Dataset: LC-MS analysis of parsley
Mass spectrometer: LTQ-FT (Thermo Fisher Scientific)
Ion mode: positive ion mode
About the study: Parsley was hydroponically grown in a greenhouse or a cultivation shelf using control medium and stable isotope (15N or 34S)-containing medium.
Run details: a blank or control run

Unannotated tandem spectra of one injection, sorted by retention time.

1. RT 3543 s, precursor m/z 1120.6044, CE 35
```
890.199 <88>
963.472 <96>
984.760 <49>
990.286 <78>
1077.460 <55>
1088.802 <100>
1101.291 <38>
1107.059 <49>
1116.148 <24>
```

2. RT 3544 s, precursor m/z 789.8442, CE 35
```
343.948 <37>
359.424 <18>
426.204 <28>
430.817 <9>
437.126 <14>
460.448 <8>
461.234 <41>
492.416 <18>
523.728 <30>
529.710 <32>
614.295 <16>
621.002 <43>
696.520 <30>
701.012 <36>
706.232 <19>
716.816 <48>
735.519 <13>
743.258 <11>
743.940 <20>
745.507 <54>
765.135 <19>
766.160 <36>
771.540 <100>
772.580 <79>
777.893 <90>
781.579 <12>
786.713 <20>
```

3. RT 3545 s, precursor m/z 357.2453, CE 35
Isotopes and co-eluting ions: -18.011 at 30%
```
245.243 <3>
263.216 <2>
296.315 <5>
297.314 <2>
314.361 <7>
316.283 <2>
321.250 <9>
339.358 <100>
```

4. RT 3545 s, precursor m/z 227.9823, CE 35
```
95.013 <4>
145.127 <3>
149.847 <2>
168.826 <2>
183.166 <2>
185.094 <5>
186.867 <100>
191.239 <5>
193.244 <4>
204.919 <3>
209.142 <4>
210.083 <10>
211.154 <3>
```

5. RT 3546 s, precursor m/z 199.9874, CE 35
```
158.859 <100>
182.012 <4>
183.063 <7>
```

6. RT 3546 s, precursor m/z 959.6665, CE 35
```
425.417 <19>
487.398 <65>
704.530 <30>
719.465 <16>
802.903 <11>
815.078 <22>
833.205 <7>
870.998 <73>
914.860 <19>
918.316 <5>
919.693 <43>
921.662 <51>
929.585 <13>
939.896 <19>
941.070 <100>
941.961 <83>
942.771 <30>
```

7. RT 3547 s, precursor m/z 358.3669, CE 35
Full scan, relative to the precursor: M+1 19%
```
106.074 <2>
316.953 <4>
340.346 <100>
```

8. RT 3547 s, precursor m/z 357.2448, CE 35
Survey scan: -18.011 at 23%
```
245.151 <3>
296.948 <4>
310.871 <2>
315.272 <2>
316.067 <5>
321.352 <8>
338.391 <50>
339.312 <100>
```

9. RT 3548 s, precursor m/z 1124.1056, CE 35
```
668.264 <42>
892.260 <50>
990.316 <36>
991.115 <62>
991.987 <100>
992.614 <49>
1084.592 <63>
1087.476 <39>
1092.630 <51>
```

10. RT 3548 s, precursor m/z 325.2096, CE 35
```
268.192 <92>
269.250 <100>
307.256 <19>
```

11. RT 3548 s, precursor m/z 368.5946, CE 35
```
116.102 <9>
135.044 <3>
158.959 <3>
183.213 <3>
191.227 <3>
239.198 <6>
278.317 <4>
279.182 <3>
279.804 <3>
295.225 <9>
308.906 <10>
309.841 <6>
311.038 <3>
312.961 <6>
323.147 <8>
326.379 <36>
327.179 <21>
328.004 <5>
333.212 <4>
337.259 <7>
338.189 <6>
340.382 <100>
348.013 <9>
350.275 <92>
351.209 <68>
353.153 <5>
359.699 <9>
366.167 <4>
```

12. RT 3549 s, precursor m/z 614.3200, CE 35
```
199.108 <8>
222.959 <3>
245.228 <3>
258.305 <4>
271.128 <6>
287.276 <13>
307.284 <8>
331.363 <3>
349.218 <7>
351.013 <5>
432.114 <4>
462.139 <5>
483.838 <9>
499.134 <5>
513.489 <6>
521.313 <4>
552.224 <6>
553.595 <3>
555.121 <4>
567.460 <16>
568.207 <11>
569.192 <4>
573.242 <6>
578.025 <8>
581.818 <5>
593.920 <8>
596.018 <100>
597.316 <39>
```

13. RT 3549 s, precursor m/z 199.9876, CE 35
```
158.838 <100>
183.195 <5>
```

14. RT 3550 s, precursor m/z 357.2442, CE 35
```
245.153 <5>
263.205 <3>
316.105 <5>
321.186 <9>
339.380 <100>
```

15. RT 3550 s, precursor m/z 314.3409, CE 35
```
268.271 <3>
272.761 <5>
296.349 <100>
297.184 <3>
```

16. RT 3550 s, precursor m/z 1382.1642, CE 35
```
813.981 <65>
1098.016 <39>
1184.847 <100>
```

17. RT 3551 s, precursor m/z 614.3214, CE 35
```
177.095 <12>
221.207 <17>
233.203 <15>
271.869 <11>
284.214 <22>
287.261 <20>
323.238 <15>
364.433 <11>
375.339 <11>
423.413 <12>
457.372 <16>
509.693 <17>
515.687 <15>
517.972 <12>
523.873 <11>
533.263 <19>
537.372 <11>
556.211 <25>
566.710 <10>
567.688 <43>
570.898 <36>
573.121 <12>
576.969 <13>
578.325 <31>
595.544 <100>
596.403 <53>
597.256 <87>
605.572 <32>
```

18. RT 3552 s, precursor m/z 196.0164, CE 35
```
89.092 <3>
99.037 <2>
109.934 <3>
123.903 <3>
132.983 <2>
137.990 <85>
139.095 <15>
151.971 <10>
153.042 <6>
154.924 <100>
163.168 <4>
167.056 <3>
168.068 <3>
173.049 <5>
177.063 <15>
178.187 <6>
179.181 <2>
183.954 <4>
```

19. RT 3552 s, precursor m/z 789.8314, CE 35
```
287.091 <36>
345.340 <42>
424.286 <53>
462.735 <17>
492.149 <50>
563.118 <15>
580.579 <44>
611.113 <16>
622.706 <24>
698.366 <19>
699.459 <50>
701.141 <56>
716.080 <47>
726.812 <23>
728.026 <52>
751.107 <39>
753.430 <44>
766.509 <42>
769.342 <62>
771.548 <100>
772.389 <30>
774.961 <34>
```

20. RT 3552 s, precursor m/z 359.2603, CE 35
```
106.100 <3>
313.297 <2>
314.362 <5>
323.248 <6>
340.422 <100>
341.371 <54>
```

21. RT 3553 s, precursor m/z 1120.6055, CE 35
```
365.347 <23>
767.333 <49>
890.451 <38>
990.038 <100>
1031.366 <33>
1079.799 <8>
1102.127 <29>
1103.468 <20>
```

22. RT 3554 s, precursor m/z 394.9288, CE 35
```
147.164 <3>
158.942 <3>
161.157 <3>
199.233 <3>
221.120 <2>
229.153 <2>
237.124 <4>
253.056 <3>
271.294 <2>
292.916 <3>
300.361 <3>
301.296 <6>
307.292 <2>
309.312 <2>
310.827 <2>
336.277 <3>
337.373 <2>
340.987 <3>
349.095 <7>
353.275 <3>
354.180 <4>
357.040 <3>
358.352 <8>
359.204 <7>
372.035 <5>
376.344 <45>
377.375 <100>
380.411 <4>
```

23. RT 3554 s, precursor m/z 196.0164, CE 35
```
81.025 <2>
95.100 <2>
96.955 <2>
108.957 <2>
110.120 <3>
110.979 <3>
124.130 <3>
132.883 <2>
138.110 <72>
139.012 <11>
150.029 <3>
151.135 <7>
152.013 <8>
153.152 <3>
154.916 <100>
168.155 <4>
172.875 <4>
177.082 <9>
178.112 <11>
```

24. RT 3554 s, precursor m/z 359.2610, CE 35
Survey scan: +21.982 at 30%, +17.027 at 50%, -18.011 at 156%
```
102.103 <4>
106.083 <8>
251.261 <4>
296.322 <11>
297.333 <3>
298.372 <4>
312.357 <7>
313.232 <5>
318.139 <3>
341.379 <100>
```

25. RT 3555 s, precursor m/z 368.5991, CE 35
```
115.969 <23>
230.155 <2>
231.193 <2>
240.137 <6>
254.154 <4>
265.033 <5>
269.276 <3>
275.262 <3>
280.191 <7>
284.184 <4>
305.088 <3>
306.225 <3>
307.223 <4>
309.380 <13>
312.297 <3>
322.714 <10>
327.265 <38>
327.949 <3>
330.960 <3>
332.189 <5>
333.143 <15>
340.391 <100>
347.244 <5>
348.050 <8>
350.285 <71>
351.322 <93>
352.304 <2>
359.789 <11>
```

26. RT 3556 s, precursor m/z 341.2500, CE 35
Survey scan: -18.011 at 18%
```
121.060 <3>
135.045 <3>
160.943 <3>
217.142 <2>
247.240 <5>
305.292 <4>
313.385 <2>
323.236 <100>
```

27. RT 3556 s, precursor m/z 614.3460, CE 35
```
184.777 <5>
264.975 <6>
270.107 <7>
307.938 <6>
314.990 <4>
349.182 <5>
407.329 <6>
421.170 <10>
423.300 <7>
434.952 <13>
459.453 <13>
483.059 <5>
497.197 <7>
509.883 <5>
517.732 <16>
525.598 <17>
530.907 <5>
532.800 <4>
550.498 <4>
555.481 <15>
559.266 <4>
566.381 <4>
568.025 <20>
569.047 <6>
592.159 <4>
596.290 <100>
597.288 <61>
606.340 <12>
```

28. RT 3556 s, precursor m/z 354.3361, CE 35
```
121.126 <3>
252.025 <3>
294.319 <3>
297.066 <4>
308.136 <5>
309.334 <6>
310.295 <6>
313.113 <14>
314.116 <2>
318.346 <6>
330.974 <5>
333.746 <4>
336.246 <100>
337.368 <26>
338.297 <3>
```

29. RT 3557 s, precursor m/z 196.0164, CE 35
```
88.879 <4>
110.035 <2>
121.012 <3>
123.941 <3>
132.931 <6>
135.112 <2>
136.086 <3>
138.098 <100>
138.974 <18>
149.016 <4>
150.964 <4>
151.886 <6>
153.105 <4>
154.882 <97>
167.068 <2>
168.078 <2>
172.947 <4>
177.113 <11>
178.099 <11>
179.191 <4>
180.187 <5>
186.800 <4>
```

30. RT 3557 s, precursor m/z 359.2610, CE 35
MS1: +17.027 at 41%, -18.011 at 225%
```
102.043 <3>
106.104 <6>
165.142 <2>
313.822 <3>
315.733 <3>
318.114 <3>
323.259 <12>
341.337 <100>
```

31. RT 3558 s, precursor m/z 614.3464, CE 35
```
287.320 <8>
291.102 <7>
302.255 <12>
309.852 <8>
315.351 <10>
353.140 <18>
373.214 <15>
414.849 <13>
428.792 <9>
442.987 <12>
460.305 <11>
475.935 <13>
539.434 <7>
551.348 <8>
552.266 <11>
553.626 <12>
568.291 <33>
569.320 <12>
570.492 <8>
572.714 <42>
576.982 <23>
578.543 <10>
587.033 <11>
595.449 <49>
596.217 <100>
597.313 <82>
599.518 <7>
605.136 <34>
```

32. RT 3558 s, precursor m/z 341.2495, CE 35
```
121.131 <3>
135.109 <4>
161.076 <2>
247.172 <7>
296.294 <2>
297.952 <2>
298.906 <2>
305.158 <4>
323.238 <100>
```

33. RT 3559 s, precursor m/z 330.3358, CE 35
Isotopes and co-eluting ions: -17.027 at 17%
```
102.065 <4>
106.077 <9>
284.311 <3>
286.232 <9>
289.019 <5>
312.381 <100>
313.262 <6>
```

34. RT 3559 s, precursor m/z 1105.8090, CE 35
```
623.737 <29>
1001.025 <82>
1042.832 <100>
1073.906 <26>
1077.564 <24>
1088.270 <20>
```

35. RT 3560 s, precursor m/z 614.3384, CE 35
```
257.011 <10>
275.166 <15>
287.031 <9>
293.081 <14>
301.150 <19>
313.294 <13>
326.689 <10>
373.356 <17>
399.915 <13>
461.409 <9>
490.856 <9>
508.046 <16>
518.308 <18>
525.336 <10>
546.654 <13>
553.687 <17>
566.578 <20>
567.346 <16>
571.104 <9>
571.927 <14>
578.025 <18>
579.033 <10>
581.461 <21>
595.326 <18>
596.347 <100>
597.568 <27>
599.310 <23>
604.966 <47>
```

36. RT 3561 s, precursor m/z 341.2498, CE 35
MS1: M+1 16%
```
307.307 <4>
325.324 <100>
```

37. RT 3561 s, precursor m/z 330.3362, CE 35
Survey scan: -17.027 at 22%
```
102.121 <5>
106.125 <6>
268.313 <6>
286.351 <5>
288.963 <7>
312.339 <100>
313.261 <3>
```

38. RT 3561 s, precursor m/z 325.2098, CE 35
```
212.143 <5>
213.223 <3>
247.293 <3>
268.167 <100>
269.183 <79>
307.159 <14>
```

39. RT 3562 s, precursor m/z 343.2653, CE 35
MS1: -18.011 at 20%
```
282.253 <3>
296.307 <3>
302.054 <2>
307.273 <4>
314.393 <32>
325.338 <100>
```

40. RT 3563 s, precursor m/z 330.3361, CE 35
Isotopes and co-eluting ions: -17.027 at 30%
```
101.989 <2>
106.125 <5>
268.296 <4>
289.041 <5>
312.341 <100>
313.290 <3>
```

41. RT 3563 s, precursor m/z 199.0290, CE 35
```
66.975 <7>
69.023 <19>
72.070 <7>
79.055 <8>
81.030 <16>
83.042 <34>
84.066 <4>
84.971 <4>
86.067 <5>
93.096 <16>
95.088 <18>
96.102 <6>
97.019 <25>
100.036 <9>
107.001 <18>
109.026 <5>
111.004 <15>
114.030 <11>
121.122 <17>
125.127 <6>
128.036 <8>
139.120 <4>
156.103 <3>
157.946 <100>
163.195 <5>
171.002 <5>
180.105 <4>
181.053 <11>
```

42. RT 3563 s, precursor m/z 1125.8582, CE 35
```
993.612 <41>
1012.287 <22>
1068.024 <41>
1079.115 <11>
1082.103 <26>
1089.915 <20>
1098.478 <43>
1104.606 <16>
1107.146 <100>
```

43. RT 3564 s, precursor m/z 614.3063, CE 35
```
231.167 <7>
242.998 <6>
315.012 <7>
329.311 <6>
365.184 <9>
383.022 <5>
418.342 <10>
441.383 <7>
446.209 <5>
462.842 <7>
464.457 <16>
509.100 <10>
512.334 <5>
527.551 <5>
553.610 <20>
556.717 <21>
565.411 <7>
567.193 <8>
567.876 <9>
569.491 <5>
570.427 <7>
571.674 <11>
577.615 <15>
578.842 <7>
583.480 <7>
593.826 <6>
596.129 <100>
597.044 <55>
```

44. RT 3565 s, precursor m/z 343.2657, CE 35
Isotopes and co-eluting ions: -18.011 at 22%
```
307.377 <6>
315.388 <10>
325.321 <100>
```

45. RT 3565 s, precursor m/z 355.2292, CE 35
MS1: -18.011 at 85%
```
242.899 <3>
298.693 <2>
313.152 <5>
313.997 <22>
319.317 <7>
337.283 <100>
```

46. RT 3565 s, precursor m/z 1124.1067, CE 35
```
667.271 <30>
668.323 <51>
872.682 <51>
879.361 <19>
907.146 <84>
964.502 <34>
992.292 <100>
1010.199 <43>
1066.695 <19>
1081.049 <70>
1105.376 <17>
```

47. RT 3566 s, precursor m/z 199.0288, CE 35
```
67.027 <5>
68.977 <14>
70.095 <4>
71.040 <3>
72.025 <5>
79.095 <8>
81.010 <18>
83.040 <34>
83.946 <5>
86.072 <10>
93.008 <15>
94.888 <18>
97.093 <33>
100.030 <12>
106.998 <23>
109.081 <3>
110.981 <14>
113.999 <9>
121.098 <19>
125.145 <10>
128.083 <9>
135.120 <6>
139.086 <3>
156.151 <4>
157.898 <100>
171.124 <7>
180.211 <10>
181.167 <15>
```

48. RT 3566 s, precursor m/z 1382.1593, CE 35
```
998.549 <29>
1071.082 <100>
```

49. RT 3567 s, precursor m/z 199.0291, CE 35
```
66.974 <4>
68.974 <10>
72.032 <2>
73.049 <2>
79.033 <7>
80.991 <15>
82.926 <24>
84.038 <3>
84.948 <2>
86.009 <5>
92.999 <9>
95.016 <15>
96.917 <25>
100.038 <5>
107.057 <14>
109.080 <4>
111.112 <10>
113.932 <10>
121.092 <14>
128.071 <6>
139.075 <4>
156.013 <4>
157.916 <100>
163.073 <4>
180.175 <3>
181.069 <13>
```

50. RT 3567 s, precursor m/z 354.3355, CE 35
```
102.001 <4>
171.219 <2>
255.112 <2>
266.941 <4>
278.180 <5>
291.273 <2>
294.322 <3>
308.283 <7>
309.350 <5>
310.697 <10>
312.233 <5>
313.094 <18>
313.828 <5>
318.042 <6>
327.340 <4>
331.168 <2>
334.021 <2>
335.200 <6>
336.299 <100>
337.245 <20>
```

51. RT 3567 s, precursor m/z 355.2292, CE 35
```
243.298 <3>
261.154 <4>
267.042 <4>
297.238 <2>
309.248 <2>
313.841 <25>
319.162 <7>
327.393 <45>
331.668 <5>
337.271 <100>
```
